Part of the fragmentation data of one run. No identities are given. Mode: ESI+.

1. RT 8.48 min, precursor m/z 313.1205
85.064:50.7%; 97.028:74.3%; 119.085:38.9%; 131.086:51.6%; 147.079:59.1%; 149.095:45.8%; 159.080:46.1%; 177.089:100.0%; 195.100:73.0%; 231.101:42.2%

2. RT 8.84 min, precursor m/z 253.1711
71.050:22.7%; 81.069:7.9%; 93.069:5.8%; 97.031:4.7%; 99.044:100.0%; 119.085:19.5%; 131.083:4.2%; 159.115:14.0%; 160.113:4.4%; 171.129:4.6%

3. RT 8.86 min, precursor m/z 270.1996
71.047:8.4%; 95.049:8.7%; 99.045:100.0%; 107.087:10.0%; 119.087:14.3%; 133.103:6.2%; 135.087:7.2%; 159.117:20.0%; 165.113:5.0%; 177.130:5.7%

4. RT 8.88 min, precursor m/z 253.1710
71.048:21.0%; 93.069:10.0%; 99.043:100.0%; 105.066:6.7%; 109.075:8.0%; 119.087:31.3%; 120.089:5.8%; 121.099:8.3%; 159.118:7.9%; 175.167:5.7%

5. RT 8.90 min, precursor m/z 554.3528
140.087:3.9%; 177.062:3.9%; 206.149:10.3%; 260.117:5.1%; 277.223:5.1%; 426.210:4.0%; 515.815:3.4%; 554.359:100.0%

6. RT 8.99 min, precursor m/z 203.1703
81.073:33.9%; 91.052:31.2%; 95.086:22.9%; 105.070:100.0%; 109.102:24.1%; 119.087:72.6%; 131.087:23.8%; 133.101:45.6%; 147.117:45.4%; 161.132:23.9%

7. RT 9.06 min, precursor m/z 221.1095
79.054:38.5%; 81.070:46.3%; 93.069:47.1%; 95.085:32.9%; 105.069:65.2%; 107.086:100.0%; 119.084:36.7%; 121.100:40.5%; 135.115:50.2%; 147.116:28.4%

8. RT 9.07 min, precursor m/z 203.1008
69.070:16.7%; 81.070:20.5%; 95.086:22.1%; 105.070:100.0%; 109.102:14.6%; 119.086:60.2%; 121.102:13.7%; 133.101:25.7%; 145.102:24.5%; 147.115:28.3%

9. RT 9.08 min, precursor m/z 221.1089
79.053:28.5%; 81.070:35.5%; 91.054:23.0%; 93.069:60.0%; 95.086:33.2%; 105.069:47.2%; 107.085:100.0%; 119.088:33.1%; 121.102:38.7%; 135.117:41.2%

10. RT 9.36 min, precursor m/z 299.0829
119.051:3.3%; 147.043:13.1%; 181.049:100.0%; 182.052:3.9%; 256.069:3.4%; 284.068:44.8%; 285.072:7.5%

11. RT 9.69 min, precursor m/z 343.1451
67.052:18.1%; 81.068:9.6%; 95.086:71.8%; 96.086:13.0%; 227.073:9.1%; 231.066:100.0%; 232.066:16.2%; 241.092:9.1%; 275.175:6.9%; 325.151:7.1%

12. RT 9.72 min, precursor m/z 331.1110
109.102:2.2%; 145.025:2.4%; 177.054:24.7%; 181.049:100.0%; 182.053:6.7%; 199.111:2.4%; 314.081:5.3%; 315.084:2.6%; 329.098:8.4%; 331.116:12.9%

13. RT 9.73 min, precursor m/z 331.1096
145.026:3.1%; 177.056:26.1%; 178.060:3.8%; 179.071:2.1%; 181.050:100.0%; 182.052:9.7%; 313.100:3.9%; 315.083:2.5%; 329.099:3.0%; 329.164:2.5%

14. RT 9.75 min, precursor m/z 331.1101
145.031:2.5%; 177.056:28.0%; 178.071:2.9%; 181.050:100.0%; 182.052:10.4%

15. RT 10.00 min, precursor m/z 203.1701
81.070:27.9%; 91.054:28.3%; 93.071:16.9%; 95.086:30.3%; 105.070:100.0%; 106.074:15.3%; 119.087:53.2%; 121.101:18.7%; 133.101:61.6%; 147.118:25.6%

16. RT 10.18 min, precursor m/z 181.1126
79.054:38.8%; 91.055:34.1%; 93.069:71.8%; 95.087:28.5%; 97.063:25.0%; 107.086:100.0%; 121.066:25.4%; 121.103:34.6%; 135.115:49.9%; 163.115:21.9%

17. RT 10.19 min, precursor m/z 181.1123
79.055:29.4%; 81.069:26.9%; 91.055:42.7%; 93.069:79.3%; 95.085:38.4%; 105.070:23.5%; 107.085:100.0%; 121.063:22.0%; 121.102:43.1%; 135.118:63.8%

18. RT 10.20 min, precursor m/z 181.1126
79.054:31.6%; 81.069:24.8%; 91.054:32.4%; 93.070:83.8%; 95.086:24.4%; 105.070:28.1%; 107.085:100.0%; 121.101:49.6%; 135.116:65.1%; 163.110:38.6%

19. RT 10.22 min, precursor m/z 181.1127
79.055:36.7%; 91.055:34.9%; 93.070:100.0%; 95.085:36.4%; 105.070:30.6%; 107.085:99.2%; 119.087:26.4%; 121.100:52.8%; 135.117:77.2%; 163.111:26.6%

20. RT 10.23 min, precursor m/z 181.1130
79.054:28.4%; 93.069:82.5%; 95.086:42.1%; 107.086:100.0%; 119.084:21.4%; 121.066:23.4%; 121.101:31.3%; 135.117:64.3%; 145.101:24.1%; 163.112:26.9%

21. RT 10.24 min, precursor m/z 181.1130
79.054:44.8%; 81.069:27.6%; 91.055:41.9%; 93.070:63.4%; 95.086:27.9%; 105.070:19.7%; 107.085:100.0%; 121.102:46.7%; 135.116:65.9%; 163.110:21.0%

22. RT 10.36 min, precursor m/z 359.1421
95.086:83.4%; 227.069:9.3%; 230.053:9.9%; 231.065:100.0%; 232.066:17.3%; 243.060:13.6%; 244.074:12.7%; 245.079:12.3%; 246.081:9.4%; 325.141:22.0%

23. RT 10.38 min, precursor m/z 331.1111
160.972:4.4%; 161.064:4.6%; 182.021:16.2%; 197.044:100.0%; 198.048:14.8%; 220.192:4.4%; 329.084:4.1%

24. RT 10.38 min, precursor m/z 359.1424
91.051:8.4%; 95.084:78.4%; 96.086:7.6%; 227.074:8.5%; 231.067:100.0%; 232.066:16.3%; 245.083:17.4%; 325.139:25.3%; 326.152:8.3%; 327.139:8.3%

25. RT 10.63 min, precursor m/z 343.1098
229.069:10.9%; 275.190:9.8%; 299.090:48.6%; 300.093:17.6%; 300.158:10.5%; 314.070:14.4%; 325.146:15.5%; 327.082:85.0%; 328.094:100.0%; 329.089:32.7%

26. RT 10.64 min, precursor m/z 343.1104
167.032:5.1%; 282.093:3.4%; 298.088:5.6%; 299.088:22.2%; 300.090:5.3%; 313.064:3.5%; 327.085:54.7%; 328.091:100.0%; 329.097:15.1%; 330.100:5.4%

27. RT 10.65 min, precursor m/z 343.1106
282.090:3.2%; 298.082:4.8%; 299.092:15.1%; 300.095:4.3%; 313.071:4.6%; 314.074:4.2%; 327.087:58.3%; 328.093:100.0%; 329.095:17.7%

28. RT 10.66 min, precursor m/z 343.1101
282.087:2.5%; 298.083:4.0%; 299.091:17.0%; 300.092:3.6%; 313.071:3.4%; 314.074:2.1%; 327.085:64.3%; 328.093:100.0%; 329.096:18.9%

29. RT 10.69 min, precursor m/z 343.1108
298.084:4.1%; 299.090:19.4%; 300.095:3.9%; 313.069:4.5%; 327.085:62.6%; 328.093:100.0%; 329.095:18.7%

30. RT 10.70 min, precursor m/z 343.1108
167.035:2.1%; 282.089:2.1%; 298.083:4.6%; 299.091:18.5%; 300.094:3.5%; 313.070:3.9%; 327.085:62.9%; 328.092:100.0%; 329.096:16.8%

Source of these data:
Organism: Eremophila crassifolia
Mass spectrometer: micrOTOF-Q II
Preparation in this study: Leaf material extracted (weight normalised), 50% acetonitrile extract, LC-MS/MS on micrOTOF-Q II, used for feature-based molecular networking.
Run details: material: leaf extract; phylogenetic clade: ag; setting: southeastern temperate
Study: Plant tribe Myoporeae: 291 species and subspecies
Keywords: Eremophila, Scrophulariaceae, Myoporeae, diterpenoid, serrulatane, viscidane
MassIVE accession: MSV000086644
